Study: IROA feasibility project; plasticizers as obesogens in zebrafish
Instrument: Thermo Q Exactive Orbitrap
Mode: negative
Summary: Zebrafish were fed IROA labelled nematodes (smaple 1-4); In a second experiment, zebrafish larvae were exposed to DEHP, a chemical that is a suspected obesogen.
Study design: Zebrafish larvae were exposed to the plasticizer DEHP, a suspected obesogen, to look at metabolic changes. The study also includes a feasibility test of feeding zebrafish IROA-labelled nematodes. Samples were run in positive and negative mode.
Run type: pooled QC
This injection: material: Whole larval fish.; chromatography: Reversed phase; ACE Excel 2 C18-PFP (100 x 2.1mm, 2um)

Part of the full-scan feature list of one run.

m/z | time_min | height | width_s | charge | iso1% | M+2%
215.994 | 0.37 | 1.5e4 | 1 | - | - | -
230.975 | 0.37 | 1.5e4 | 4 | - | - | -
196.921 | 0.37 | 5.6e4 | 30 | - | - | -
89.010 | 0.37 | 1.4e5 | 17 | - | - | -
172.970 | 0.37 | 3.0e4 | 26 | - | - | -
100.988 | 0.40 | 5.1e4 | 2 | - | - | -
312.895 | 0.40 | 2.5e4 | 15 | - | - | -
89.010 | 0.40 | 1.3e5 | 4 | - | - | -
86.024 | 0.40 | 1.5e4 | 1 | - | - | -
92.928 | 0.41 | 1.6e4 | 2 | - | - | -
170.941 | 0.41 | 3.8e4 | 30 | - | - | -
308.914 | 0.42 | 2.1e4 | 11 | - | - | -
340.937 | 0.42 | 1.7e4 | 3 | - | - | -
112.989 | 0.42 | 2.4e4 | 3 | - | - | -
198.894 | 0.42 | 1.8e4 | 3 | - | - | -
100.988 | 0.42 | 5.3e4 | 3 | - | - | -
128.959 | 0.43 | 1.6e4 | 2 | - | - | -
330.922 | 0.44 | 1.6e4 | 2 | - | - | -
224.963 | 0.44 | 3.1e4 | 27 | - | - | -
246.944 | 0.44 | 3.0e4 | 21 | - | - | -
117.986 | 0.45 | 9.9e4 | 33 | - | - | -
536.897 | 0.45 | 1.6e4 | 2 | - | - | -
94.980 | 0.45 | 1.8e4 | 1 | - | - | -
157.979 | 0.45 | 1.8e4 | 4 | - | - | -
110.036 | 0.46 | 1.9e4 | 1 | - | - | -
186.965 | 0.46 | 7.5e4 | 30 | - | - | -
238.877 | 0.46 | 1.9e4 | 3 | - | - | -
120.002 | 0.46 | 1.8e4 | 6 | - | - | -
178.957 | 0.47 | 2.4e4 | 23 | - | - | -
84.990 | 0.47 | 1.1e5 | 30 | - | - | -
202.970 | 0.48 | 3.5e4 | 27 | - | - | -
144.975 | 0.48 | 2.2e4 | 11 | - | - | -
352.931 | 0.48 | 1.7e4 | 3 | - | - | -
231.978 | 0.48 | 1.5e4 | 2 | - | - | -
440.887 | 0.48 | 1.5e4 | 3 | - | - | -
89.010 | 0.49 | 1.4e5 | 12 | - | - | -
201.968 | 0.49 | 7.2e4 | 30 | - | - | -
89.076 | 0.49 | 5.8e4 | 2 | - | - | -
424.921 | 0.49 | 3.8e4 | 25 | - | - | -
144.945 | 0.49 | 1.5e4 | 4 | - | - | -
88.901 | 0.49 | 4.6e4 | 4 | - | - | -
178.984 | 0.50 | 8.3e4 | 27 | - | - | -
208.947 | 0.50 | 2.6e4 | 27 | - | - | -
219.893 | 0.50 | 1.9e4 | 2 | - | - | -
446.901 | 0.50 | 1.4e4 | 4 | - | - | -
138.965 | 0.50 | 3.9e4 | 27 | - | - | -
100.985 | 0.50 | 2.1e4 | 4 | - | - | -
111.973 | 0.51 | 2.6e4 | 12 | - | - | -
137.981 | 0.51 | 1.7e4 | 1 | - | - | -
88.965 | 0.52 | 1.3e5 | 6 | - | - | -
246.970 | 0.52 | 1.8e4 | 7 | - | - | -
100.988 | 0.53 | 5.5e4 | 6 | - | - | -
89.075 | 0.53 | 1.1e5 | 2 | - | - | -
88.899 | 0.54 | 9.2e4 | 2 | - | - | -
231.956 | 0.54 | 1.7e4 | 2 | - | - | -
232.974 | 0.55 | 7.7e4 | 6 | - | - | -
204.980 | 0.55 | 5.8e4 | 3 | - | - | -
298.916 | 0.55 | 5.0e4 | 2 | 1 | 27 | -
314.918 | 0.56 | 8.4e4 | 2 | - | - | -
92.025 | 0.56 | 3.9e4 | 6 | - | - | -
278.980 | 0.56 | 3.5e4 | 2 | - | - | -
426.896 | 0.56 | 2.8e4 | 2 | - | - | -
130.956 | 0.56 | 2.2e4 | 3 | - | - | -
184.944 | 0.56 | 2.0e4 | 2 | - | - | -
227.900 | 0.56 | 1.8e4 | 3 | - | - | -
120.002 | 0.56 | 1.7e4 | 2 | - | - | -
204.957 | 0.56 | 1.3e5 | 3 | - | - | -
195.810 | 0.56 | 1.2e5 | 1 | - | - | -
197.807 | 0.56 | 1.2e5 | 1 | - | - | -
160.842 | 0.56 | 1.2e5 | 2 | - | - | -
230.936 | 0.56 | 1.0e5 | 2 | - | - | -
164.963 | 0.56 | 7.2e4 | 2 | - | - | -
199.805 | 0.56 | 6.4e4 | 1 | - | - | -
168.949 | 0.56 | 6.4e4 | 2 | - | - | -
132.995 | 0.56 | 4.9e4 | 3 | - | - | -
270.929 | 0.56 | 4.8e4 | 2 | - | - | -
218.969 | 0.56 | 4.1e4 | 2 | - | - | -
196.943 | 0.56 | 3.8e4 | 2 | - | - | -
266.953 | 0.56 | 3.1e4 | 1 | - | - | -
210.962 | 0.56 | 2.7e4 | 2 | - | - | -
106.993 | 0.56 | 2.2e4 | 3 | - | - | -
264.936 | 0.56 | 2.0e4 | 2 | - | - | -
127.870 | 0.56 | 2.0e4 | 2 | - | - | -
122.988 | 0.56 | 1.9e4 | 2 | - | - | -
140.954 | 0.56 | 1.9e4 | 1 | - | - | -
161.850 | 0.56 | 1.8e4 | 1 | - | - | -
212.938 | 0.56 | 1.7e4 | 2 | - | - | -
196.985 | 0.56 | 1.6e4 | 2 | - | - | -
208.977 | 0.56 | 1.5e4 | 1 | - | - | -
338.916 | 0.56 | 1.5e4 | 2 | - | - | -
212.967 | 0.56 | 1.5e4 | 2 | - | - | -
162.839 | 0.56 | 1.1e5 | 2 | - | - | -
205.840 | 0.56 | 1.0e5 | 2 | - | - | -
207.836 | 0.56 | 7.8e4 | 2 | - | - | -
190.941 | 0.56 | 5.5e4 | 2 | - | - | -
238.957 | 0.56 | 5.1e4 | 2 | - | - | -
164.836 | 0.56 | 3.7e4 | 2 | - | - | -
166.933 | 0.56 | 2.9e4 | 2 | - | - | -
213.957 | 0.56 | 2.8e4 | 2 | - | - | -
216.955 | 0.56 | 2.7e4 | 2 | - | - | -
226.944 | 0.56 | 2.7e4 | 2 | - | - | -
209.834 | 0.56 | 2.5e4 | 2 | - | - | -
203.983 | 0.56 | 2.0e4 | 2 | - | - | -
231.978 | 0.56 | 2.0e4 | 2 | - | - | -
192.957 | 0.56 | 1.9e4 | 2 | - | - | -
114.984 | 0.56 | 1.9e4 | 2 | - | - | -
163.847 | 0.56 | 1.5e4 | 2 | - | - | -
125.873 | 0.57 | 3.2e4 | 2 | - | - | -
229.915 | 0.57 | 1.7e4 | 3 | - | - | -
194.927 | 0.57 | 1.5e4 | 2 | - | - | -
134.988 | 0.57 | 5.0e4 | 3 | - | - | -
420.878 | 0.57 | 4.3e4 | 3 | - | - | -
222.985 | 0.57 | 3.6e4 | 3 | - | - | -
264.963 | 0.57 | 1.6e4 | 3 | - | - | -
252.996 | 0.57 | 1.5e4 | 2 | - | - | -
332.900 | 0.58 | 4.8e4 | 3 | - | - | -
194.989 | 0.58 | 4.7e4 | 3 | - | - | -
210.950 | 0.58 | 2.4e4 | 3 | - | - | -
348.928 | 0.58 | 2.2e4 | 3 | - | - | -
280.940 | 0.58 | 1.4e5 | 3 | - | - | -
252.946 | 0.58 | 6.9e4 | 3 | - | - | -
124.984 | 0.58 | 2.7e4 | 3 | - | - | -
229.962 | 0.58 | 1.9e4 | 3 | - | - | -
187.941 | 0.58 | 1.7e4 | 2 | - | - | -
212.957 | 0.58 | 1.6e4 | 2 | - | - | -
186.917 | 0.58 | 1.6e4 | 3 | - | - | -
376.887 | 0.58 | 5.5e4 | 3 | - | - | -
374.912 | 0.58 | 3.9e4 | 4 | - | - | -
378.884 | 0.58 | 3.7e4 | 2 | - | - | -
278.925 | 0.58 | 2.7e4 | 2 | - | - | -
384.878 | 0.58 | 1.7e4 | 3 | - | - | -
191.946 | 0.58 | 1.6e4 | 3 | - | - | -
88.965 | 0.59 | 1.3e5 | 5 | - | - | -
89.075 | 0.59 | 1.0e5 | 1 | - | - | -
200.953 | 0.59 | 9.5e4 | 3 | - | - | -
130.984 | 0.59 | 7.1e4 | 3 | - | - | -
230.955 | 0.59 | 5.6e4 | 3 | - | - | -
440.886 | 0.59 | 3.3e4 | 3 | - | - | -
352.931 | 0.59 | 3.2e4 | 3 | - | - | -
207.976 | 0.59 | 3.1e4 | 4 | - | - | -
305.941 | 0.59 | 2.7e4 | 3 | - | - | -
359.879 | 0.59 | 2.6e4 | 3 | - | - | -
462.863 | 0.59 | 2.0e4 | 1 | - | - | -
530.802 | 0.59 | 1.9e4 | 2 | - | - | -
468.827 | 0.59 | 1.9e4 | 1 | - | - | -
518.824 | 0.59 | 1.8e4 | 1 | - | - | -
410.900 | 0.59 | 1.7e4 | 2 | - | - | -
162.912 | 0.59 | 1.7e4 | 1 | - | - | -
434.870 | 0.59 | 1.4e5 | 2 | - | - | -
244.903 | 0.59 | 1.4e5 | 3 | - | - | -
360.879 | 0.59 | 1.3e5 | 3 | 1 | 10 | -
222.947 | 0.59 | 1.0e5 | 3 | - | - | -
322.898 | 0.59 | 9.5e4 | 4 | - | - | -
524.861 | 0.59 | 7.4e4 | 3 | - | - | -
242.894 | 0.59 | 7.3e4 | 3 | - | - | -
254.941 | 0.59 | 7.1e4 | 3 | - | - | -
432.859 | 0.59 | 5.9e4 | 2 | - | - | -
318.871 | 0.59 | 5.6e4 | 3 | - | - | -
198.904 | 0.59 | 5.2e4 | 3 | - | - | -
294.884 | 0.59 | 5.2e4 | 2 | - | - | -
136.932 | 0.59 | 4.9e4 | 3 | - | - | -
450.843 | 0.59 | 4.6e4 | 3 | - | - | -
226.966 | 0.59 | 4.4e4 | 3 | - | - | -
114.989 | 0.59 | 4.4e4 | 3 | - | - | -
470.844 | 0.59 | 4.3e4 | 2 | - | - | -
130.965 | 0.59 | 4.2e4 | 3 | - | - | -
386.878 | 0.59 | 4.1e4 | 2 | - | - | -
328.880 | 0.59 | 3.6e4 | 3 | - | - | -
112.940 | 0.59 | 3.3e4 | 3 | - | - | -
154.914 | 0.59 | 3.3e4 | 3 | - | - | -
258.916 | 0.59 | 3.3e4 | 3 | - | - | -
200.903 | 0.59 | 3.1e4 | 2 | - | - | -
313.889 | 0.59 | 2.5e4 | 2 | - | - | -
399.857 | 0.59 | 2.5e4 | 2 | - | - | -
324.757 | 0.59 | 2.5e4 | 2 | - | - | -
344.879 | 0.59 | 2.5e4 | 3 | - | - | -
392.828 | 0.59 | 2.3e4 | 2 | - | - | -
326.865 | 0.59 | 2.2e4 | 2 | - | - | -
244.925 | 0.59 | 2.1e4 | 3 | - | - | -
246.958 | 0.59 | 2.1e4 | 2 | - | - | -
264.866 | 0.59 | 2.1e4 | 2 | - | - | -
546.844 | 0.59 | 1.9e4 | 3 | - | - | -
488.820 | 0.59 | 1.9e4 | 2 | - | - | -
235.903 | 0.59 | 1.9e4 | 2 | - | - | -
357.878 | 0.59 | 1.9e4 | 2 | - | - | -
330.876 | 0.59 | 1.9e4 | 2 | - | - | -
186.878 | 0.59 | 1.8e4 | 3 | - | - | -
114.939 | 0.59 | 1.8e4 | 2 | - | - | -
280.902 | 0.59 | 1.8e4 | 1 | - | - | -
266.929 | 0.59 | 1.8e4 | 3 | - | - | -
243.946 | 0.59 | 1.7e4 | 3 | - | - | -
382.878 | 0.59 | 1.6e4 | 2 | - | - | -
334.921 | 0.60 | 1.4e5 | 3 | - | - | -
269.898 | 0.60 | 1.3e5 | 3 | - | - | -
178.948 | 0.60 | 1.3e5 | 3 | - | - | -
154.933 | 0.60 | 1.2e5 | 3 | - | - | -
346.888 | 0.60 | 9.4e4 | 3 | - | - | -
196.907 | 0.60 | 8.9e4 | 3 | - | - | -
156.929 | 0.60 | 7.5e4 | 3 | 1 | 10 | 67
208.917 | 0.60 | 7.4e4 | 3 | - | - | -
